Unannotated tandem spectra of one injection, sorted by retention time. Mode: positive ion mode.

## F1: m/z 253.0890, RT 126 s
<mass>59.0631 88.9365 114.9526 116.9681 134.9779 152.9888 195.0366 253.0926</mass>
<height>44 4 3 70 5 2 100 9</height>

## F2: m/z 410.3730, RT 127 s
<mass>59.0626 149.0231 167.0305 168.1777 253.2247 279.1675 352.3232 375.2531 393.2288 393.2479 393.3225 410.3741</mass>
<height>53 24 2 1 2 2 4 2 6 2 2 100</height>

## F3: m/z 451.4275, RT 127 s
<mass>59.0652 83.0912 100.1137 251.2007 317.3004 335.2926 352.3206 451.4266</mass>
<height>5 2 40 4 9 20 100 41</height>

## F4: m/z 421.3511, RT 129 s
<mass>59.0646 89.0618 104.9926 133.0856 154.9312 155.0057 171.1189 195.0282 195.0393 198.9595 239.1469 257.0034 313.0097 313.9918 326.0430 344.0551 361.0386 386.3311 421.3572</mass>
<height>17 29 6 41 41 69 7 31 23 23 100 84 49 20 10 10 52 22 85</height>

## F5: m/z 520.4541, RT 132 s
<mass>55.0629 83.0489 83.0887 100.1125 184.0766 195.0354 239.1549 283.1076 292.3035 313.1237 340.0033 369.1913 400.2726 421.3445 441.2120 447.1916 461.2552 503.2570 503.3390 520.4584</mass>
<height>1 1 1 19 1 1 2 1 4 1 1 1 1 2 1 4 1 7 2 100</height>

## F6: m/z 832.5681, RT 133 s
<mass>119.0855 254.2891 266.2838 281.0538 282.2807 283.2874 284.2954 300.2909 301.2995 301.3406 302.3056 355.0649 397.2034 411.1757 429.1105 509.1787 531.2680 531.2885 532.3345 533.2835 548.3067 553.2537 553.2836 554.2580 735.5402 832.5710</mass>
<height>1 1 1 1 1 1 12 1 1 1 38 2 1 1 1 1 6 3 2 1 2 12 1 2 1 100</height>

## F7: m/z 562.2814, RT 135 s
<mass>161.9622 379.2480 441.2061 459.2144 502.2592 503.2566 520.2566 562.2853</mass>
<height>4 2 98 10 100 3 2 34</height>

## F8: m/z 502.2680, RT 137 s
<mass>118.9187 161.9611 179.9686 382.1953 385.1881 405.3623 440.0088 441.1848 441.2080 441.9826 442.2606 443.2518 459.2205 459.2479 485.3463 502.2663</mass>
<height>2 4 1 2 3 2 2 1 31 1 2 1 3 3 2 100</height>

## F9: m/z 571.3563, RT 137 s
<mass>116.9676 134.0861 152.9856 195.0353 217.0174 314.9830 371.2344 372.2420 377.2647 377.3218 447.2246 508.2638 508.2746 508.3011 511.1689 511.2040 512.2816 513.2833 529.2070 554.2159 571.3521</mass>
<height>10 2 5 100 10 13 4 3 9 3 3 3 8 3 3 46 2 3 8 3 32</height>

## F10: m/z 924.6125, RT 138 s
<mass>195.1245 217.0163 377.3278 394.3524 411.0457 412.0415 531.2716 548.3087</mass>
<height>34 4 73 100 9 6 7 3</height>

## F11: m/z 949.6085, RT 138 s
<mass>425.2344 443.2543 464.3217 486.2934 829.6389 889.6758 949.5999</mass>
<height>5 21 2 100 3 3 50</height>

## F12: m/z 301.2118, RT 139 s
<mass>56.0536 58.0773 62.0625 67.0578 132.9388 180.9758 180.9903 188.9961 224.1662 260.0596 283.2832 283.3124 284.2715 284.2944 301.2118</mass>
<height>1 1 2 1 4 7 2 2 2 2 10 1 3 1 100</height>

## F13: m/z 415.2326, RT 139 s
<mass>295.1949 296.2027 303.0840 313.2056 355.2186</mass>
<height>100 2 3 16 16</height>

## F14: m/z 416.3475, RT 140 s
<mass>59.0631 100.1105 282.1875 295.1942 296.1981 300.9265 313.2011 314.2112 343.1247 355.2176 356.1916 356.2190 356.2499 374.2386 399.1663 399.2003 399.2527 399.3301 399.3581 416.3515</mass>
<height>22 5 4 32 100 2 4 20 7 3 3 21 3 4 3 6 8 7 3 24</height>

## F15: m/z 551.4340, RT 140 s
<mass>119.0855 120.0895 129.0534 133.0655 134.0680 135.0797 232.9832 236.1496 237.1669 238.1667 279.1159 280.1263 295.1942 298.1403 309.1307 310.1371 313.2045 357.2852 413.2034 414.1987 446.3004 464.3138 491.2336 532.5663 533.2759 534.2890 551.4340</mass>
<height>31 12 2 5 3 3 3 2 6 8 4 2 75 2 5 7 16 2 4 3 2 18 5 3 3 100 43</height>

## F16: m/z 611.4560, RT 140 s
<mass>232.9840 281.1786 295.1950 313.2076 355.2223 483.2899 491.2329 551.2608 551.4344 569.4509 593.4482 611.4561</mass>
<height>2 4 100 15 13 2 7 2 83 3 3 29</height>

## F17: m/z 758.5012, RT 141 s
<mass>184.0744 221.0806 281.0515 415.0387 429.0841 441.2086 441.2444 459.2201 464.2986 502.2605 503.1055 635.2017 698.2103 698.2934 758.4979</mass>
<height>4 2 7 3 6 59 3 11 4 100 5 3 7 3 58</height>

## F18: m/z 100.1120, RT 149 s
<mass>53.0420 55.0571 83.0875 100.1147</mass>
<height>4 100 77 60</height>

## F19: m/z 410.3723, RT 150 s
<mass>57.0744 59.0625 71.0870 113.1336 115.0758 149.0240 155.1150 167.0341 172.1463 217.0201 261.1444 279.1536 279.1685 321.2141 328.2307 336.1948 393.2259 393.2607 393.3172 393.3446 410.3708</mass>
<height>3 16 5 3 6 100 2 9 3 8 7 2 5 3 10 4 30 2 2 2 34</height>

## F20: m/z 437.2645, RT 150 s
<mass>59.0624 126.0182 149.0236 195.0338 237.0695 256.9657 321.2137 323.1319 334.1602 336.1876 354.1955 357.2918 377.2076 377.2381 377.2795 396.2087 396.2293 402.2971 420.3082 437.2615</mass>
<height>18 3 2 4 3 5 3 5 4 100 8 4 9 19 3 13 3 10 16 32</height>

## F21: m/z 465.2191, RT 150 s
<mass>59.0591 119.0812 131.0851 197.0751 220.1252 222.1392 223.1459 225.0690 234.1379 235.1483 237.1631 251.1384 281.1122 292.3009 293.3039 310.3018 311.3176 313.1300 313.1450 321.2094 331.1467 347.3026 361.1960 391.2836 403.2091 403.2299 405.2162 447.3012 448.1191 465.2174</mass>
<height>8 7 8 6 55 7 13 15 9 69 27 9 24 18 84 5 43 5 5 3 100 21 9 9 10 3 33 50 6 3</height>

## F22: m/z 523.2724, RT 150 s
<mass>59.0613 184.0743 217.0207 238.9966 329.2334 331.1653 385.2933 403.1534 403.2129 460.2098 463.2242 463.2561 464.2499 492.8060 521.6548 523.2661</mass>
<height>8 9 3 6 3 3 3 3 100 2 9 7 3 2 2 32</height>

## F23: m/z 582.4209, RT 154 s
<mass>104.1080 184.0737 300.2906 506.3611 524.3710 582.4221</mass>
<height>3 11 13 6 100 9</height>

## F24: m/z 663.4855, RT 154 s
<mass>321.2097 322.2086 339.2212 380.2511 381.2341 603.4626 663.4929</mass>
<height>100 2 12 2 9 89 5</height>

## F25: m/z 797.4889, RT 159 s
<mass>337.0216 393.0849 467.1906 469.1115 469.1308 515.2406 525.1813 581.2430 581.2717 637.3040 659.2867 735.2264 735.2524 735.2902 735.3240 736.2734 736.2926 737.2800 755.2625 755.2906</mass>
<height>7 18 3 13 8 22 39 61 4 48 5 3 8 6 4 4 5 100 4 2</height>

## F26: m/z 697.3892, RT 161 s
<mass>59.0626 525.1794 581.2427 582.2419 637.3020 638.3061</mass>
<height>8 8 33 3 100 8</height>

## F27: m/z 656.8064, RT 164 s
<mass>395.0927 471.1256 525.1758 526.1818 527.1851 581.2394 582.2458 583.2463 584.2558 637.3021 638.3083 639.3099 640.3137 656.8061</mass>
<height>2 2 4 5 8 10 11 41 2 19 3 100 10 3</height>

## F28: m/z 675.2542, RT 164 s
<mass>149.0571 219.1733 220.1776 267.1212 268.1263 285.1372 323.1851 324.1870 379.2531 415.1763 416.1809 433.1847 434.1836 471.2365 472.2321 472.2702 489.2423 490.2504 527.2952 527.3178 528.3024 544.5581 545.3086 546.3126 583.3444 583.3716 584.3704 601.3672 602.3710 637.2742 639.4251 640.4218 654.3160 658.4325 659.3093 675.2585</mass>
<height>1 2 1 10 4 1 12 7 2 5 4 5 6 6 7 1 6 10 4 1 16 1 7 26 1 1 5 3 11 1 1 4 1 8 1 100</height>

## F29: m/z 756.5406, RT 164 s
<mass>100.1138 100.1224 102.0862 217.0133 425.2819 426.2813 582.2599 659.2924 659.3020 756.5439</mass>
<height>5 1 1 1 8 7 6 18 3 100</height>

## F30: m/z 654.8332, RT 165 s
<mass>337.0244 393.0859 469.1159 525.1791 526.1805 581.2413 582.2452 637.3025 638.3085</mass>
<height>7 7 4 19 2 64 12 100 31</height>

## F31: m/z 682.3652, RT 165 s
<mass>147.1173 184.0805 185.0816 295.1224 313.2756 314.2917 315.2841 332.2789 334.2967 337.0279 350.2566 350.7581 350.7719 351.2602 351.7657 352.1940 393.0786 469.1145 515.8961 516.3972 516.8998 525.1857 526.1912 581.2473 582.2379 582.2626 637.2580 637.3057 680.1705 682.3626</mass>
<height>1 2 1 1 2 2 1 3 1 1 1 4 1 3 1 1 1 3 1 2 4 7 2 16 2 1 1 18 2 100</height>

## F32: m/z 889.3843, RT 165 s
<mass>59.0620 116.9711 195.0356 253.0889 527.3847 695.3099 695.3550 723.8447 724.3593 889.3742</mass>
<height>4 3 31 100 3 2 30 3 2 24</height>

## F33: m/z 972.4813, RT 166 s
<mass>525.1804 581.2416 637.3041 654.3293 972.4792</mass>
<height>3 19 100 20 19</height>

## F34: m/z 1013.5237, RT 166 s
<mass>353.2662 376.3196 377.3242 516.3961 517.8957 581.2451 637.3076 638.3008 654.3305 654.3600 682.3668 683.3733 683.4936 683.5403 683.5704 695.3474 736.4073 821.9265 848.4118 1013.5156</mass>
<height>31 13 9 2 3 12 100 11 13 4 6 6 2 9 4 2 66 3 2 17</height>

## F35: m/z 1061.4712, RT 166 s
<mass>116.9634 195.0362 196.0368 425.2619 425.2831 534.3607 534.8746 567.8824 629.1469 637.2785 637.3077 637.3266 638.2864 638.3121 638.3491 659.2776 699.5010 700.0106 731.0219 731.3348 831.3261 831.3893 832.3316 832.3438 896.4681 1001.5494</mass>
<height>3 30 7 3 51 5 9 6 3 27 78 15 6 24 16 23 13 10 3 10 100 11 18 19 11 8</height>

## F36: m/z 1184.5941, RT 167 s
<mass>263.1357 307.1151 397.2002 411.1755 531.2720 548.3007 581.2488 637.3077 654.3373 660.2834 853.3145 854.3220 1184.6013</mass>
<height>2 2 2 3 100 11 2 15 3 3 5 8 52</height>

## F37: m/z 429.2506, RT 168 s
<mass>295.1939 313.2050 369.2297 411.3475 429.2525</mass>
<height>100 12 12 3 76</height>

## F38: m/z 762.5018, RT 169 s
<mass>295.1927 296.1952 297.2003 313.2032 369.2307 370.2300 387.2401 430.2601 431.2603 432.2282 534.8754 535.3750 607.4573 608.4606 625.4581 625.4841 626.4796 699.5093 700.5088 700.5415 702.5147 762.5004</mass>
<height>23 3 2 4 8 2 4 3 5 76 2 3 2 3 2 2 5 4 16 2 3 100</height>

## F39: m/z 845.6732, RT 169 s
<mass>295.1949 350.2578 350.7576 387.2418 465.7700 515.3962 515.8942 660.5989 680.5325 721.4874 845.6796</mass>
<height>2 67 3 2 2 100 5 4 26 7 4</height>

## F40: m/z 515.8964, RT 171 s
<mass>57.0719 71.0845 112.0317 131.0027 223.0517 223.0696 231.1403 295.1914 296.1930 313.2017 350.2560 350.7598 369.2439 370.2371 387.2439 388.2478 515.8962</mass>
<height>4 2 7 10 13 3 13 34 5 7 100 84 3 7 30 6 79</height>

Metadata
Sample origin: Mus musculus
This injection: material: sciatic nerve; genotype: wild type; treatment: high-fat diet (54% kcal lard); strain: BTBR; method: QTOF positive mode; time: 36 weeks of age
Study: Metabolomics Workbench ST000780 - GNPS - High fat diet and sciatic nerves functions
Tags: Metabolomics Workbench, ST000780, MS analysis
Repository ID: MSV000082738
